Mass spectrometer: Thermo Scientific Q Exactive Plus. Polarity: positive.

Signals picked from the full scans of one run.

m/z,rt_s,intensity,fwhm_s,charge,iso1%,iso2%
86.0602,1084,1.6e6,4,-,-,-
274.2739,1084,1.6e6,3,-,-,-
140.0680,1084,1.4e6,2,-,-,-
112.0177,1084,1.1e6,2,-,-,-
194.1175,1084,9.6e5,3,-,-,-
138.0912,1084,7.6e5,4,-,-,-
108.0807,1084,7.6e5,5,-,-,-
103.9554,1084,6.2e5,4,-,-,-
222.1125,1084,5.6e5,2,-,-,-
121.0395,1084,4.9e5,4,-,-,-
139.0501,1084,4.8e5,3,-,-,-
694.5201,1084,4.3e5,10,-,-,-
140.9615,1084,9.8e5,3,-,-,-
304.8939,1084,8.2e5,3,-,-,-
209.9458,1084,5.8e5,3,-,-,-
163.9904,1085,3.9e6,4,1,4,48
110.5216,1085,3.7e6,5,-,-,-
109.0223,1085,3.3e6,7,1,9,5
90.5067,1085,2.8e6,5,-,-,-
97.5143,1085,2.7e6,7,1,10,-
111.5217,1085,2.7e6,6,-,-,-
205.0170,1085,2.6e6,4,-,-,-
99.0135,1085,2.5e6,8,-,-,-
207.0173,1085,2.3e6,5,1,9,45
223.9881,1085,2.3e6,12,-,-,-
138.9951,1085,2.2e6,4,-,-,-
97.9686,1085,2.2e6,4,-,-,-
112.9666,1085,2.1e6,5,-,-,-
108.5173,1085,2.1e6,9,-,-,-
113.0165,1085,1.8e6,5,-,-,-
120.0253,1085,1.7e6,2,-,-,-
181.9881,1085,1.6e6,4,-,-,-
90.5257,1085,1.4e6,5,-,-,-
91.5044,1085,1.4e6,2,-,-,-
131.5334,1085,1.2e6,5,-,-,-
153.9932,1085,1.2e6,5,-,-,-
98.9611,1085,1.1e6,5,-,-,-
100.0138,1085,1.1e6,3,-,-,-
89.0082,1085,1.0e6,5,-,-,-
99.0121,1085,8.2e5,8,-,-,-
140.9955,1085,8.1e5,5,-,-,-
109.5151,1085,7.5e5,8,-,-,-
143.9588,1085,7.4e5,4,-,-,-
121.0231,1085,7.3e5,6,-,-,-
111.5188,1085,7.3e5,5,-,-,-
137.9872,1085,6.9e5,9,-,-,-
107.5171,1085,6.6e5,10,-,-,-
180.9896,1085,6.6e5,6,-,-,-
181.0143,1085,6.5e5,5,-,-,-
195.9932,1085,5.6e5,14,-,-,-
110.5184,1085,5.5e5,7,-,-,-
143.9807,1085,5.4e5,5,-,-,-
101.5086,1085,5.3e5,6,-,-,-
289.8888,1085,4.7e5,2,-,-,-
99.0104,1085,4.3e5,9,-,-,-
92.0367,1086,3.2e6,12,1,5,22
117.9593,1086,9.1e5,8,-,-,-
158.9859,1086,8.9e5,7,-,-,-
152.9947,1086,8.5e5,9,-,-,-
102.0337,1086,7.9e5,5,-,-,-
130.5215,1086,7.2e5,8,-,-,-
131.9740,1086,5.7e5,28,-,-,-
169.9771,1086,5.3e5,27,-,-,-
369.3510,1086,4.4e5,18,1,31,-
172.9562,1087,1.6e6,4,-,-,-
174.9566,1087,5.1e5,4,-,-,-
111.0389,1087,4.8e5,7,-,-,-
174.9532,1087,4.4e5,4,-,-,-
84.0808,1088,2.9e6,18,1,7,-
200.9953,1095,8.3e5,32,-,-,-
158.0026,1096,4.7e5,40,-,-,-
114.0911,1100,3.5e6,13,-,-,-
158.9611,1100,2.0e6,14,-,-,-
199.9875,1102,8.6e5,52,-,-,-
158.9611,1105,2.2e6,5,-,-,-
114.0911,1108,3.9e6,9,-,-,-
114.0911,1111,3.7e6,22,-,-,-
113.9635,1114,2.6e6,3,-,-,-
118.0860,1114,2.4e6,25,-,-,-
100.0755,1114,1.2e6,27,-,-,-
88.0756,1114,9.0e5,18,-,-,-
158.9611,1115,2.4e6,3,-,-,-
110.0198,1117,2.1e6,15,-,-,-
158.9611,1118,2.4e6,28,-,-,-
88.0756,1131,1.3e6,16,-,-,-
118.0860,1133,3.1e6,26,-,-,-
114.0912,1133,2.6e6,24,-,-,-
158.9611,1145,2.0e6,12,-,-,-
113.9635,1145,1.4e6,11,-,-,-
118.0860,1150,3.0e6,14,-,-,-
88.0756,1151,1.7e6,20,-,-,-
88.0756,1155,1.6e6,3,-,-,-
114.0911,1157,2.3e6,27,-,-,-
118.0860,1163,3.1e6,14,-,-,-
158.9611,1163,1.8e6,10,-,-,-
158.9612,1167,1.7e6,4,-,-,-
88.0756,1167,1.7e6,14,-,-,-
113.9635,1172,1.4e6,19,-,-,-
118.0860,1174,2.9e6,26,-,-,-
158.9611,1179,1.7e6,6,-,-,-
113.9635,1181,1.4e6,10,-,-,-
88.0756,1182,1.8e6,7,-,-,-
158.9612,1184,1.6e6,12,-,-,-
113.9635,1186,1.5e6,6,-,-,-
88.0756,1187,1.8e6,6,-,-,-
